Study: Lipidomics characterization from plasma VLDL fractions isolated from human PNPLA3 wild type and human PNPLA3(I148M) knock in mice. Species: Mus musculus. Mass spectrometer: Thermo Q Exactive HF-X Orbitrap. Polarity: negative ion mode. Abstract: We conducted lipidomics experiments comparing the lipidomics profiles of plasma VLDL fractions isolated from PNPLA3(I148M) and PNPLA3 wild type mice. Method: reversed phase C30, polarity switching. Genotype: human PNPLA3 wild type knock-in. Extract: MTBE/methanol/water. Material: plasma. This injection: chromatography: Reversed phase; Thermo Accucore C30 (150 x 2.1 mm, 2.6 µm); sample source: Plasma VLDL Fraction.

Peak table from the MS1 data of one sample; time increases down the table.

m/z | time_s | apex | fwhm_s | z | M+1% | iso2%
284.9430 | 333 | 7.8e4 | 16 | - | - | -
632.8824 | 333 | 6.3e4 | 10 | - | - | -
245.9890 | 333 | 6.0e4 | 20 | - | - | -
481.9235 | 333 | 5.2e4 | 36 | - | - | -
204.9566 | 334 | 6.3e4 | 7 | - | - | -
244.0555 | 334 | 5.7e4 | 8 | - | - | -
371.1191 | 335 | 6.9e4 | 33 | - | - | -
251.0918 | 335 | 5.5e4 | 8 | - | - | -
224.9742 | 336 | 1.2e5 | 29 | - | - | -
452.9232 | 336 | 5.8e4 | 7 | - | - | -
316.0963 | 337 | 5.7e4 | 24 | - | - | -
668.8421 | 337 | 5.4e4 | 17 | - | - | -
316.9609 | 337 | 4.9e4 | 15 | - | - | -
230.9560 | 338 | 7.8e4 | 27 | - | - | -
248.9388 | 338 | 1.7e5 | 4 | - | - | -
486.9523 | 338 | 8.7e4 | 34 | - | - | -
285.9092 | 338 | 6.2e4 | 11 | - | - | -
249.0019 | 340 | 2.3e5 | 15 | - | - | -
219.0985 | 340 | 5.0e4 | 6 | - | - | -
226.9657 | 342 | 6.9e4 | 19 | - | - | -
634.8806 | 344 | 8.4e4 | 44 | - | - | -
506.8721 | 344 | 6.8e4 | 56 | - | - | -
472.9106 | 345 | 5.0e4 | 14 | - | - | -
248.9435 | 346 | 2.1e5 | 9 | - | - | -
229.0081 | 346 | 7.8e4 | 36 | - | - | -
394.8911 | 346 | 6.0e4 | 32 | - | - | -
262.9898 | 346 | 5.5e4 | 12 | - | - | -
250.1602 | 347 | 7.9e4 | 14 | - | - | -
248.7296 | 348 | 1.0e5 | 50 | - | - | -
249.2144 | 348 | 8.9e4 | 26 | - | - | -
688.7874 | 348 | 6.1e4 | 15 | - | - | -
480.9605 | 348 | 5.6e4 | 8 | - | - | -
204.9566 | 348 | 5.4e4 | 8 | - | - | -
248.9495 | 349 | 2.1e5 | 14 | - | - | -
514.8943 | 349 | 6.5e4 | 19 | - | - | -
247.7951 | 350 | 6.4e4 | 14 | - | - | -
540.9240 | 353 | 6.0e4 | 7 | - | - | -
249.0095 | 354 | 1.2e5 | 8 | - | - | -
284.9429 | 354 | 6.7e4 | 11 | - | - | -
584.8409 | 355 | 5.8e4 | 20 | - | - | -
636.8773 | 355 | 5.4e4 | 12 | - | - | -
590.8325 | 356 | 5.0e4 | 9 | - | - | -
248.9449 | 357 | 2.4e5 | 5 | - | - | -
346.9972 | 357 | 5.7e4 | 23 | - | - | -
201.0989 | 358 | 5.9e4 | 10 | - | - | -
230.0415 | 359 | 5.9e4 | 20 | - | - | -
556.8714 | 360 | 6.9e4 | 19 | - | - | -
587.9067 | 360 | 5.7e4 | 19 | - | - | -
472.9112 | 360 | 5.0e4 | 17 | - | - | -
561.8787 | 362 | 6.7e4 | 11 | - | - | -
272.0510 | 362 | 6.1e4 | 7 | - | - | -
590.8979 | 362 | 6.1e4 | 28 | - | - | -
490.8584 | 362 | 5.9e4 | 12 | - | - | -
301.5254 | 362 | 5.7e4 | 8 | - | - | -
460.8919 | 363 | 6.1e4 | 8 | - | - | -
632.8834 | 363 | 5.7e4 | 8 | - | - | -
224.9736 | 364 | 9.6e4 | 7 | - | - | -
229.0082 | 365 | 7.1e4 | 31 | - | - | -
224.8035 | 365 | 6.7e4 | 22 | - | - | -
621.8675 | 365 | 5.4e4 | 29 | - | - | -
542.8535 | 366 | 9.2e4 | 49 | - | - | -
227.9065 | 367 | 6.4e4 | 26 | - | - | -
393.9432 | 367 | 4.9e4 | 11 | - | - | -
245.9891 | 368 | 5.5e4 | 11 | - | - | -
272.0511 | 369 | 5.3e4 | 5 | - | - | -
256.9555 | 370 | 7.7e4 | 20 | - | - | -
248.8265 | 370 | 6.2e4 | 10 | - | - | -
285.9093 | 370 | 5.8e4 | 12 | - | - | -
505.9040 | 370 | 5.2e4 | 4 | - | - | -
250.9807 | 370 | 9.3e4 | 45 | - | - | -
316.0962 | 370 | 6.5e4 | 20 | - | - | -
634.8812 | 370 | 5.2e4 | 14 | - | - | -
514.8949 | 371 | 5.5e4 | 14 | - | - | -
248.7300 | 372 | 1.0e5 | 5 | - | - | -
349.8736 | 372 | 9.7e4 | 92 | - | - | -
380.9311 | 372 | 6.4e4 | 19 | - | - | -
532.9318 | 372 | 5.9e4 | 14 | - | - | -
243.0605 | 373 | 7.7e4 | 40 | - | - | -
490.8587 | 373 | 6.8e4 | 9 | - | - | -
262.9897 | 373 | 5.6e4 | 19 | - | - | -
508.8933 | 374 | 7.9e4 | 135 | - | - | -
208.0726 | 374 | 6.7e4 | 36 | - | - | -
392.8200 | 375 | 7.7e4 | 20 | - | - | -
438.8086 | 375 | 6.2e4 | 11 | - | - | -
225.7956 | 375 | 5.2e4 | 13 | - | - | -
248.9391 | 378 | 2.3e5 | 8 | - | - | -
357.0907 | 380 | 6.4e4 | 8 | - | - | -
248.9367 | 383 | 1.7e5 | 9 | - | - | -
236.9297 | 383 | 9.1e4 | 14 | - | - | -
208.0726 | 383 | 7.1e4 | 7 | - | - | -
572.8217 | 383 | 5.8e4 | 20 | - | - | -
272.0508 | 383 | 5.4e4 | 9 | - | - | -
514.8945 | 384 | 6.9e4 | 8 | - | - | -
636.8777 | 385 | 8.2e4 | 17 | - | - | -
380.9309 | 386 | 5.6e4 | 6 | - | - | -
372.1143 | 386 | 6.9e4 | 12 | - | - | -
249.2141 | 387 | 7.6e4 | 9 | - | - | -
590.8318 | 387 | 5.4e4 | 9 | - | - | -
600.9192 | 389 | 7.1e4 | 27 | - | - | -
602.9165 | 389 | 6.5e4 | 5 | - | - | -
552.9427 | 391 | 1.6e5 | 78 | - | - | -
660.8170 | 391 | 5.7e4 | 10 | - | - | -
582.9095 | 392 | 1.7e5 | 67 | - | - | -
550.9455 | 392 | 1.5e5 | 67 | - | - | -
602.8538 | 392 | 1.5e5 | 26 | - | - | -
658.8202 | 392 | 1.5e5 | 16 | - | - | -
794.9518 | 392 | 9.6e4 | 26 | - | - | -
644.8040 | 392 | 9.4e4 | 11 | - | - | -
844.9487 | 392 | 9.1e4 | 50 | - | - | -
686.7892 | 392 | 8.0e4 | 4 | - | - | -
248.8310 | 392 | 7.4e4 | 14 | - | - | -
235.9193 | 392 | 5.7e4 | 7 | - | - | -
514.8937 | 392 | 5.1e4 | 7 | - | - | -
540.8577 | 393 | 1.5e5 | 13 | - | - | -
470.9131 | 393 | 8.7e4 | 17 | - | - | -
239.0672 | 393 | 7.2e4 | 12 | - | - | -
600.8544 | 393 | 6.0e4 | 7 | - | - | -
634.8810 | 394 | 1.4e5 | 27 | - | - | -
490.8589 | 394 | 9.4e4 | 26 | - | - | -
506.8724 | 394 | 9.2e4 | 52 | - | - | -
256.9555 | 394 | 7.9e4 | 16 | - | - | -
530.9346 | 394 | 5.8e4 | 12 | - | - | -
262.0748 | 394 | 5.0e4 | 7 | - | - | -
224.9704 | 394 | 1.4e5 | 7 | - | - | -
610.8431 | 394 | 1.3e5 | 77 | - | - | -
249.0100 | 394 | 1.2e5 | 9 | - | - | -
838.9485 | 394 | 7.6e4 | 13 | - | - | -
384.9489 | 394 | 5.3e4 | 5 | - | - | -
452.9233 | 394 | 5.2e4 | 4 | - | - | -
242.1767 | 395 | 7.8e4 | 20 | - | - | -
472.9114 | 395 | 7.2e4 | 55 | - | - | -
504.8773 | 395 | 6.5e4 | 29 | - | - | -
236.9299 | 396 | 8.3e4 | 20 | - | - | -
486.9523 | 396 | 8.1e4 | 33 | - | - | -
590.8323 | 397 | 7.3e4 | 6 | - | - | -
484.9552 | 398 | 1.5e5 | 79 | - | - | -
354.3021 | 398 | 1.1e5 | 9 | - | - | -
226.9656 | 398 | 9.4e4 | 39 | - | - | -
554.9389 | 398 | 8.3e4 | 29 | - | - | -
346.8599 | 399 | 8.0e4 | 12 | - | - | -
572.8214 | 399 | 7.6e4 | 15 | - | - | -
230.0416 | 399 | 7.4e4 | 5 | - | - | -
304.9144 | 399 | 6.1e4 | 11 | - | - | -
201.0990 | 399 | 5.9e4 | 8 | - | - | -
249.2141 | 400 | 9.2e4 | 22 | - | - | -
492.8563 | 402 | 1.0e5 | 103 | - | - | -
284.9430 | 402 | 7.7e4 | 10 | - | - | -
576.8821 | 402 | 1.1e5 | 27 | - | - | -
460.8921 | 402 | 9.2e4 | 60 | - | - | -
548.8831 | 402 | 8.3e4 | 22 | - | - | -
505.9041 | 402 | 5.8e4 | 14 | - | - | -
212.9108 | 403 | 1.8e5 | 6 | - | - | -
644.8046 | 403 | 1.0e5 | 50 | - | - | -
250.1602 | 403 | 9.8e4 | 103 | - | - | -
249.1176 | 403 | 9.7e4 | 132 | - | - | -
480.9607 | 403 | 9.6e4 | 10 | - | - | -
346.9971 | 403 | 8.1e4 | 7 | - | - | -
571.8936 | 403 | 7.9e4 | 19 | - | - | -
472.9362 | 404 | 1.4e5 | 37 | - | - | -
248.8278 | 406 | 8.7e4 | 105 | - | - | -
242.1766 | 406 | 7.9e4 | 8 | - | - | -
552.8775 | 407 | 2.3e5 | 101 | - | - | -
248.7299 | 407 | 1.6e5 | 13 | - | - | -
500.9067 | 407 | 1.4e5 | 6 | - | - | -
556.8715 | 407 | 1.0e5 | 73 | - | - | -
245.9890 | 407 | 7.9e4 | 13 | - | - | -
346.8846 | 407 | 7.7e4 | 71 | - | - | -
573.8918 | 407 | 7.1e4 | 4 | - | - | -
347.8761 | 407 | 7.0e4 | 9 | - | - | -
536.9296 | 408 | 2.1e5 | 64 | - | - | -
294.9540 | 409 | 6.1e4 | 7 | - | - | -
249.0095 | 409 | 1.5e5 | 7 | - | - | -
212.8819 | 409 | 8.7e4 | 18 | - | - | -
572.8220 | 409 | 5.7e4 | 4 | - | - | -
588.8353 | 410 | 1.3e5 | 44 | - | - | -
508.8936 | 410 | 1.0e5 | 18 | - | - | -
494.8530 | 410 | 8.8e4 | 41 | - | - | -
467.9485 | 411 | 5.2e4 | 10 | - | - | -
456.8981 | 412 | 1.0e5 | 45 | - | - | -
692.7818 | 412 | 7.8e4 | 10 | - | - | -
514.8945 | 412 | 6.5e4 | 12 | - | - | -
505.9038 | 412 | 6.4e4 | 11 | - | - | -
249.9640 | 413 | 8.1e4 | 7 | - | - | -
312.9200 | 413 | 5.7e4 | 6 | - | - | -
538.8611 | 414 | 2.1e5 | 59 | - | - | -
378.9329 | 414 | 7.5e4 | 9 | - | - | -
838.9497 | 414 | 7.4e4 | 11 | - | - | -
794.9521 | 414 | 6.3e4 | 6 | - | - | -
582.8837 | 414 | 4.9e4 | 5 | - | - | -
522.9104 | 415 | 1.0e5 | 36 | - | - | -
540.9243 | 415 | 1.0e5 | 63 | - | - | -
247.7949 | 415 | 9.4e4 | 67 | - | - | -
534.9318 | 416 | 1.3e5 | 20 | - | - | -
253.1451 | 416 | 5.0e4 | 7 | - | - | -
506.8970 | 417 | 2.2e5 | 92 | - | - | -
376.0681 | 417 | 8.7e4 | 41 | - | - | -
372.1140 | 417 | 7.8e4 | 25 | - | - | -
357.9049 | 417 | 5.6e4 | 10 | - | - | -
208.0726 | 418 | 6.9e4 | 50 | - | - | -
575.8902 | 418 | 5.2e4 | 6 | - | - | -
544.8479 | 419 | 5.9e4 | 9 | - | - | -
828.6234 | 419 | 5.5e4 | 8 | - | - | -
249.0094 | 420 | 1.6e5 | 11 | - | - | -
294.9541 | 420 | 8.8e4 | 11 | - | - | -
736.5864 | 420 | 8.8e4 | 64 | - | - | -
359.1083 | 420 | 8.6e4 | 23 | - | - | -
587.9069 | 420 | 8.5e4 | 66 | - | - | -
573.8917 | 420 | 8.3e4 | 10 | - | - | -
242.1766 | 421 | 7.1e4 | 29 | - | - | -
201.0989 | 421 | 6.9e4 | 6 | - | - | -
574.8190 | 422 | 7.5e4 | 37 | - | - | -
564.8953 | 422 | 5.8e4 | 15 | - | - | -
536.8644 | 423 | 1.6e5 | 84 | - | - | -
616.8704 | 423 | 1.3e5 | 52 | - | - | -
590.8982 | 423 | 1.2e5 | 39 | - | - | -
584.8412 | 423 | 9.3e4 | 95 | - | - | -
666.8448 | 423 | 8.9e4 | 32 | - | - | -
244.1140 | 423 | 6.6e4 | 9 | - | - | -
626.8565 | 423 | 6.3e4 | 15 | - | - | -
607.8522 | 423 | 5.4e4 | 8 | - | - | -
550.8805 | 424 | 2.0e5 | 93 | - | - | -
466.9449 | 424 | 1.1e5 | 83 | - | - | -
690.7843 | 424 | 9.5e4 | 89 | - | - | -
262.9897 | 424 | 8.1e4 | 12 | - | - | -
566.8928 | 424 | 6.7e4 | 13 | - | - | -
794.9521 | 424 | 6.3e4 | 6 | - | - | -
602.9165 | 424 | 5.1e4 | 8 | - | - | -
470.9394 | 424 | 2.4e5 | 75 | - | - | -
534.8670 | 424 | 7.7e4 | 22 | - | - | -
619.8710 | 424 | 7.2e4 | 12 | - | - | -
378.9328 | 424 | 6.3e4 | 4 | - | - | -
353.9546 | 425 | 8.1e4 | 7 | - | - | -
571.8937 | 425 | 7.5e4 | 18 | - | - | -
727.6499 | 425 | 7.5e4 | 10 | - | - | -
280.0898 | 425 | 6.2e4 | 4 | - | - | -
248.9495 | 426 | 2.3e5 | 55 | - | - | -
548.9484 | 426 | 9.3e4 | 85 | - | - | -
650.8322 | 426 | 7.0e4 | 16 | - | - | -
576.8824 | 428 | 1.2e5 | 28 | - | - | -
600.9196 | 428 | 9.6e4 | 39 | - | - | -
452.9234 | 428 | 8.1e4 | 47 | - | - | -
652.8291 | 429 | 2.1e5 | 74 | - | - | -
586.8381 | 429 | 1.2e5 | 40 | - | - | -
248.8261 | 429 | 7.9e4 | 10 | - | - | -
553.8805 | 430 | 6.3e4 | 10 | - | - | -
605.8555 | 430 | 5.1e4 | 8 | - | - | -
624.8593 | 431 | 1.6e5 | 84 | - | - | -
224.9669 | 431 | 1.3e5 | 26 | - | - | -
384.9487 | 431 | 6.9e4 | 34 | - | - | -
378.9326 | 431 | 5.7e4 | 6 | - | - | -
230.0415 | 432 | 6.6e4 | 36 | - | - | -
343.1242 | 432 | 6.6e4 | 16 | - | - | -
237.0758 | 432 | 6.4e4 | 9 | - | - | -
312.9198 | 432 | 5.7e4 | 14 | - | - | -
514.9218 | 433 | 1.3e5 | 80 | - | - | -
470.9133 | 433 | 7.6e4 | 43 | - | - | -
590.8314 | 433 | 5.5e4 | 5 | - | - | -
538.9267 | 433 | 2.0e5 | 77 | - | - | -
621.8681 | 434 | 9.8e4 | 76 | - | - | -
670.8389 | 434 | 8.9e4 | 44 | - | - | -
514.8940 | 434 | 7.0e4 | 13 | - | - | -
794.6340 | 434 | 6.4e4 | 10 | - | - | -
692.7815 | 434 | 5.5e4 | 8 | - | - | -
301.5237 | 435 | 6.5e4 | 8 | - | - | -
640.8106 | 436 | 1.5e5 | 93 | - | - | -
642.8075 | 436 | 1.4e5 | 93 | - | - | -
632.8837 | 437 | 1.0e5 | 37 | - | - | -
542.8538 | 437 | 9.6e4 | 30 | - | - | -
249.1206 | 437 | 9.3e4 | 19 | - | - | -
267.0681 | 437 | 8.4e4 | 8 | - | - | -
262.9897 | 437 | 8.3e4 | 17 | - | - | -
494.8531 | 437 | 7.6e4 | 12 | - | - | -
249.9635 | 437 | 6.7e4 | 9 | - | - | -
458.8949 | 438 | 1.0e5 | 119 | - | - | -
568.8931 | 439 | 1.7e5 | 51 | - | - | -
743.5962 | 439 | 1.2e5 | 29 | - | - | -
554.9392 | 439 | 9.2e4 | 22 | - | - | -
504.8778 | 439 | 6.8e4 | 49 | - | - | -
503.9071 | 439 | 6.3e4 | 21 | - | - | -
814.6026 | 440 | 1.7e5 | 44 | - | - | -
668.8425 | 440 | 1.0e5 | 18 | - | - | -
256.9556 | 440 | 7.1e4 | 11 | - | - | -
250.9806 | 440 | 9.8e4 | 57 | - | - | -
235.9192 | 440 | 6.8e4 | 12 | - | - | -
482.9581 | 441 | 1.6e5 | 27 | - | - | -
505.9042 | 441 | 5.3e4 | 13 | - | - | -
793.6306 | 442 | 1.1e5 | 79 | - | - | -
490.8589 | 442 | 8.4e4 | 42 | - | - | -
744.5995 | 442 | 7.9e4 | 8 | - | - | -
244.1140 | 442 | 6.4e4 | 14 | - | - | -
715.6139 | 442 | 5.2e4 | 9 | - | - | -
762.6028 | 443 | 1.1e5 | 44 | - | - | -
249.9639 | 443 | 8.7e4 | 7 | - | - | -
508.8686 | 443 | 5.8e4 | 7 | - | - | -
554.8741 | 444 | 1.9e5 | 81 | - | - | -
688.7878 | 444 | 1.1e5 | 24 | - | - | -
248.8301 | 444 | 9.2e4 | 11 | - | - | -
838.9490 | 444 | 8.0e4 | 21 | - | - | -
267.0681 | 444 | 7.2e4 | 4 | - | - | -
605.8549 | 444 | 6.2e4 | 9 | - | - | -
636.8783 | 445 | 9.0e4 | 79 | - | - | -
231.0484 | 445 | 5.5e4 | 16 | - | - | -
460.8922 | 446 | 6.2e4 | 12 | - | - | -
369.1029 | 446 | 5.1e4 | 9 | - | - | -
638.8134 | 447 | 1.1e5 | 11 | - | - | -
248.8267 | 447 | 9.4e4 | 24 | - | - | -
650.8318 | 447 | 8.9e4 | 15 | - | - | -
666.8447 | 447 | 7.6e4 | 22 | - | - | -
612.8400 | 447 | 5.3e4 | 13 | - | - | -
670.8379 | 448 | 1.0e5 | 9 | - | - | -
623.8654 | 448 | 7.8e4 | 63 | - | - | -
284.9430 | 448 | 7.4e4 | 35 | - | - | -
253.1451 | 448 | 6.0e4 | 6 | - | - | -
564.8953 | 448 | 5.2e4 | 11 | - | - | -
572.8220 | 449 | 7.8e4 | 36 | - | - | -
494.8528 | 449 | 8.3e4 | 28 | - | - | -
256.9555 | 450 | 6.9e4 | 8 | - | - | -
540.8346 | 450 | 5.7e4 | 7 | - | - | -
520.9126 | 451 | 2.3e5 | 84 | - | - | -
619.8705 | 451 | 7.7e4 | 25 | - | - | -
636.8156 | 451 | 5.3e4 | 6 | - | - | -
224.9687 | 452 | 1.1e5 | 15 | - | - | -
607.8522 | 452 | 7.0e4 | 36 | - | - | -
225.9080 | 452 | 4.9e4 | 13 | - | - | -
247.7949 | 453 | 7.4e4 | 38 | - | - | -
248.7306 | 454 | 1.2e5 | 25 | - | - | -
359.1082 | 454 | 1.0e5 | 57 | - | - | -
249.9637 | 454 | 9.7e4 | 13 | - | - | -
574.8192 | 454 | 6.1e4 | 7 | - | - | -
668.8426 | 456 | 1.0e5 | 28 | - | - | -
644.8051 | 456 | 9.2e4 | 29 | - | - | -
212.9649 | 456 | 8.7e4 | 48 | - | - | -
735.5831 | 456 | 1.5e5 | 19 | - | - | -
727.6497 | 456 | 8.8e4 | 19 | - | - | -
242.1766 | 456 | 8.3e4 | 6 | - | - | -
249.2191 | 456 | 7.3e4 | 11 | - | - | -
372.1276 | 456 | 6.4e4 | 17 | - | - | -
692.7815 | 456 | 5.7e4 | 7 | - | - | -
573.8914 | 457 | 9.1e4 | 36 | - | - | -
763.6049 | 457 | 6.2e4 | 9 | - | - | -
357.9048 | 457 | 5.9e4 | 7 | - | - | -
519.9195 | 457 | 5.7e4 | 13 | - | - | -
480.9609 | 457 | 5.6e4 | 10 | - | - | -
245.9891 | 458 | 8.1e4 | 74 | - | - | -
794.6340 | 458 | 7.6e4 | 17 | - | - | -
384.9489 | 458 | 6.9e4 | 19 | - | - | -
743.5963 | 459 | 1.1e5 | 43 | - | - | -
598.9226 | 459 | 8.3e4 | 79 | - | - | -
688.9582 | 459 | 7.2e4 | 21 | - | - | -
330.1120 | 459 | 6.9e4 | 7 | - | - | -
587.9075 | 460 | 8.0e4 | 11 | - | - | -
229.0082 | 461 | 5.1e4 | 11 | - | - | -
362.9416 | 461 | 5.0e4 | 6 | - | - | -
249.9641 | 462 | 9.6e4 | 7 | - | - | -
243.0605 | 463 | 9.2e4 | 64 | - | - | -
554.9391 | 463 | 5.9e4 | 13 | - | - | -
231.0488 | 465 | 5.8e4 | 10 | - | - | -
236.9298 | 466 | 9.6e4 | 61 | - | - | -
466.9449 | 466 | 8.2e4 | 22 | - | - | -
534.8673 | 466 | 5.4e4 | 15 | - | - | -
248.9369 | 467 | 1.8e5 | 12 | - | - | -
248.8261 | 467 | 8.5e4 | 8 | - | - | -
346.9973 | 468 | 9.2e4 | 26 | - | - | -
376.0681 | 469 | 8.3e4 | 44 | - | - | -
600.9198 | 469 | 7.4e4 | 19 | - | - | -
554.9396 | 469 | 6.5e4 | 8 | - | - | -
737.5815 | 471 | 5.7e4 | 7 | - | - | -
666.8447 | 471 | 5.7e4 | 8 | - | - | -
239.9028 | 471 | 5.5e4 | 8 | - | - | -
331.9732 | 472 | 1.2e5 | 13 | - | - | -
590.8323 | 472 | 5.6e4 | 14 | - | - | -
573.8919 | 472 | 5.1e4 | 7 | - | - | -
249.9636 | 473 | 7.5e4 | 6 | - | - | -
472.9115 | 474 | 5.4e4 | 8 | - | - | -
607.8526 | 474 | 5.3e4 | 8 | - | - | -
224.9676 | 475 | 1.1e5 | 13 | - | - | -
325.1845 | 476 | 8.3e4 | 47 | - | - | -
253.1450 | 478 | 6.8e4 | 17 | - | - | -
736.5861 | 478 | 6.6e4 | 6 | - | - | -
248.8294 | 479 | 1.0e5 | 46 | - | - | -
243.0605 | 479 | 6.6e4 | 14 | - | - | -
200.9191 | 479 | 5.1e4 | 9 | - | - | -
598.9226 | 479 | 6.5e4 | 5 | - | - | -
249.0095 | 480 | 1.4e5 | 5 | - | - | -
249.9635 | 480 | 7.8e4 | 8 | - | - | -
367.1356 | 480 | 6.4e4 | 12 | - | - | -
231.0482 | 480 | 6.3e4 | 12 | - | - | -
244.1140 | 481 | 8.4e4 | 44 | - | - | -
330.1120 | 481 | 6.7e4 | 6 | - | - | -
236.9294 | 481 | 5.9e4 | 5 | - | - | -
267.0680 | 482 | 7.2e4 | 42 | - | - | -
494.8529 | 482 | 6.0e4 | 6 | - | - | -
262.9896 | 483 | 9.5e4 | 23 | - | - | -
343.1245 | 483 | 8.1e4 | 14 | - | - | -
357.0646 | 484 | 6.2e4 | 13 | - | - | -
542.8540 | 485 | 6.5e4 | 19 | - | - | -
357.1163 | 485 | 5.9e4 | 12 | - | - | -
242.1767 | 486 | 7.4e4 | 23 | - | - | -
284.9429 | 487 | 6.5e4 | 9 | - | - | -
248.7300 | 487 | 1.3e5 | 27 | - | - | -
